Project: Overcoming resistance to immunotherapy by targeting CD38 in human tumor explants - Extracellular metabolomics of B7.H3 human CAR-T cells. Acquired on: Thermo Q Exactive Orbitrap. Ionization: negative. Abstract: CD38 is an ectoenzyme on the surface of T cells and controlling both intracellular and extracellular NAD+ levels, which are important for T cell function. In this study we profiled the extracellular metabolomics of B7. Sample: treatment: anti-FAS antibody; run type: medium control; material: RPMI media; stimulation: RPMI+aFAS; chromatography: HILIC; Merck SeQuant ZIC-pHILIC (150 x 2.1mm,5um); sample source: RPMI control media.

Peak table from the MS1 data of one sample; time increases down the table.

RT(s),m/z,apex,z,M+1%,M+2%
569,577.902,4.2e5,-,-,-
569,171.026,3.9e5,-,-,-
571,351.057,2.0e6,1,15,-
571,452.095,1.1e6,-,-,-
571,175.031,1.1e6,-,-,-
571,309.046,8.1e5,-,-,-
571,349.041,6.1e5,-,-,-
571,307.030,5.0e5,-,-,-
571,325.041,4.5e5,-,-,-
571,355.052,3.5e5,-,-,-
571,165.067,2.9e5,-,-,-
571,275.021,2.7e5,-,-,-
571,366.068,2.6e5,-,-,-
571,353.072,2.2e5,-,-,-
571,151.051,2.2e5,-,-,-
571,241.965,2.1e5,-,-,-
571,169.098,2.1e5,-,-,-
572,255.233,8.6e5,1,27,-
572,383.047,7.1e5,-,-,-
572,337.077,5.2e5,-,-,-
572,157.050,3.2e5,-,-,-
573,362.036,1.8e6,-,-,-
573,866.357,1.2e6,1,44,-
573,261.072,8.8e5,-,-,-
573,346.137,2.7e5,-,-,-
573,188.056,2.6e5,-,-,-
573,224.056,2.2e5,-,-,-
573,261.131,2.1e5,-,-,-
574,345.937,3.1e5,-,-,-
575,166.054,7.7e5,-,-,-
575,307.066,3.4e5,-,-,-
575,195.077,2.2e5,-,-,-
576,577.233,7.9e5,3,91,-
576,117.036,2.8e5,-,-,-
576,237.061,2.1e5,-,-,-
578,866.859,9.1e5,1,21,-
578,432.673,4.9e5,2,43,-
578,432.923,4.2e5,-,-,-
578,258.920,3.9e5,-,-,-
578,247.081,2.8e5,-,-,-
579,580.258,6.3e5,-,-,-
579,201.099,3.8e5,-,-,-
580,265.083,2.4e6,-,-,-
580,172.958,2.4e6,-,-,-
580,365.053,2.1e6,1,12,-
580,193.035,1.4e6,-,-,-
580,324.093,1.1e6,1,15,-
580,198.954,8.2e5,-,-,-
580,154.947,7.0e5,-,-,-
580,177.040,6.0e5,-,-,-
580,279.035,5.0e5,-,-,-
580,364.985,4.9e5,-,-,-
580,243.062,4.4e5,-,-,-
580,229.035,3.4e5,-,-,-
580,80.012,2.7e5,-,-,-
580,336.898,2.3e5,-,-,-
580,343.030,2.2e5,-,-,-
580,239.140,2.1e5,-,-,-
581,232.924,6.4e5,-,-,-
581,364.057,5.1e5,-,-,-
581,332.976,4.4e5,-,-,-
581,258.070,3.8e5,-,-,-
581,272.086,3.5e5,-,-,-
581,289.067,2.7e5,-,-,-
581,147.018,2.6e5,-,-,-
581,208.934,2.3e5,-,-,-
581,174.954,2.2e5,-,-,-
582,291.072,4.0e5,-,-,-
582,291.035,3.2e5,-,-,-
583,231.059,1.7e6,1,9,-
583,284.098,1.2e6,-,-,-
583,278.000,1.1e6,-,-,-
583,127.003,9.5e5,-,-,-
583,314.965,6.9e5,-,-,-
583,204.051,3.6e5,-,-,-
583,148.061,2.3e5,-,-,-
584,160.025,2.1e6,-,-,-
584,219.051,2.1e6,1,12,-
584,305.051,1.7e6,-,-,-
584,201.040,1.3e6,1,10,-
584,190.035,1.2e6,-,-,-
584,220.028,9.0e5,-,-,-
584,257.033,7.4e5,-,-,-
584,251.040,7.2e5,-,-,-
584,382.100,7.1e5,-,-,-
584,236.988,7.1e5,-,-,-
584,175.061,6.6e5,-,-,-
584,285.986,6.5e5,-,-,-
584,243.014,6.5e5,-,-,-
584,153.019,5.7e5,-,-,-
584,77.028,5.4e5,-,-,-
584,248.041,5.4e5,-,-,-
584,292.084,4.3e5,-,-,-
584,234.062,4.0e5,-,-,-
584,208.009,3.8e5,-,-,-
584,200.056,3.7e5,-,-,-
584,176.056,3.1e5,-,-,-
584,303.997,2.6e5,-,-,-
584,282.083,2.5e5,-,-,-
584,231.047,2.5e5,-,-,-
584,253.041,2.4e5,-,-,-
584,351.093,2.0e5,-,-,-
586,246.042,2.4e6,-,-,-
586,203.019,1.3e6,-,-,-
586,304.048,1.2e6,-,-,-
586,108.042,1.2e6,-,-,-
586,217.063,1.1e6,-,-,-
586,276.053,1.1e6,-,-,-
586,245.046,6.3e5,-,-,-
586,215.019,4.9e5,-,-,-
586,144.015,4.6e5,-,-,-
586,144.028,3.9e5,-,-,-
586,427.035,3.8e5,-,-,-
586,266.998,3.6e5,-,-,-
586,185.009,3.3e5,-,-,-
586,216.051,3.1e5,-,-,-
586,216.067,2.8e5,-,-,-
586,264.982,2.6e5,-,-,-
586,72.009,2.4e5,-,-,-
586,264.053,2.4e5,-,-,-
586,290.068,2.3e5,-,-,-
586,233.030,2.3e5,-,-,-
586,183.030,2.2e5,-,-,-
587,273.070,7.2e5,-,-,-
587,391.088,6.1e5,-,-,-
587,303.052,3.8e5,-,-,-
587,405.067,3.6e5,-,-,-
587,278.068,2.9e5,-,-,-
587,295.052,2.7e5,-,-,-
587,287.069,2.5e5,-,-,-
587,275.056,2.3e5,-,-,-
587,235.991,2.2e5,-,-,-
587,170.997,2.2e5,-,-,-
588,144.006,1.1e6,-,-,-
588,214.048,1.1e6,-,-,-
588,152.002,6.2e5,-,-,-
588,344.976,5.4e5,-,-,-
588,371.974,5.0e5,-,-,-
588,103.999,4.7e5,-,-,-
588,395.083,3.1e5,-,-,-
588,371.987,2.7e5,-,-,-
588,222.991,2.5e5,-,-,-
588,410.102,2.0e5,-,-,-
589,377.072,7.6e5,-,-,-
589,205.035,4.7e5,-,-,-
589,242.067,3.9e5,-,-,-
589,240.062,3.3e5,-,-,-
589,139.003,3.3e5,-,-,-
589,231.014,2.9e5,-,-,-
589,232.046,2.7e5,-,-,-
589,249.061,2.5e5,-,-,-
589,360.971,2.4e5,-,-,-
589,273.058,2.3e5,-,-,-
589,146.035,2.1e5,-,-,-
590,146.039,1.3e6,-,-,-
590,461.074,5.3e5,-,-,-
590,320.011,2.9e5,-,-,-
591,290.051,9.7e5,-,-,-
591,315.068,8.3e5,1,19,-
591,321.046,8.2e5,-,-,-
591,292.067,5.8e5,-,-,-
591,488.162,3.5e5,-,-,-
591,293.099,3.0e5,-,-,-
591,276.072,2.7e5,-,-,-
591,202.072,2.7e5,-,-,-
591,306.054,2.4e5,-,-,-
591,506.083,2.4e5,-,-,-
591,232.082,2.1e5,-,-,-
591,172.061,2.1e5,-,-,-
593,372.971,1.9e6,1,15,-
593,337.063,1.6e6,1,12,-
593,409.098,1.1e6,-,-,-
593,359.044,6.1e5,-,-,-
593,134.049,6.1e5,-,-,-
593,107.066,5.9e5,-,-,-
593,184.001,5.4e5,-,-,-
593,246.061,5.2e5,-,-,-
593,162.041,4.7e5,-,-,-
593,353.036,4.6e5,-,-,-
593,337.050,4.4e5,-,-,-
593,343.124,4.3e5,-,-,-
593,159.041,3.8e5,-,-,-
593,250.019,3.4e5,-,-,-
593,331.055,3.4e5,-,-,-
593,151.056,3.3e5,-,-,-
593,228.051,3.3e5,-,-,-
593,242.961,3.0e5,-,-,-
593,409.025,2.7e5,-,-,-
593,257.030,2.3e5,-,-,-
593,399.982,2.2e5,-,-,-
593,369.046,2.1e5,-,-,-
593,333.082,2.1e5,-,-,-
594,267.011,2.5e6,1,6,7
594,297.022,1.3e6,-,-,-
594,186.025,6.1e5,-,-,-
594,187.025,5.6e5,-,-,-
594,321.094,5.1e5,-,-,-
594,450.948,3.9e5,-,-,-
594,360.055,3.4e5,-,-,-
594,333.046,3.0e5,-,-,-
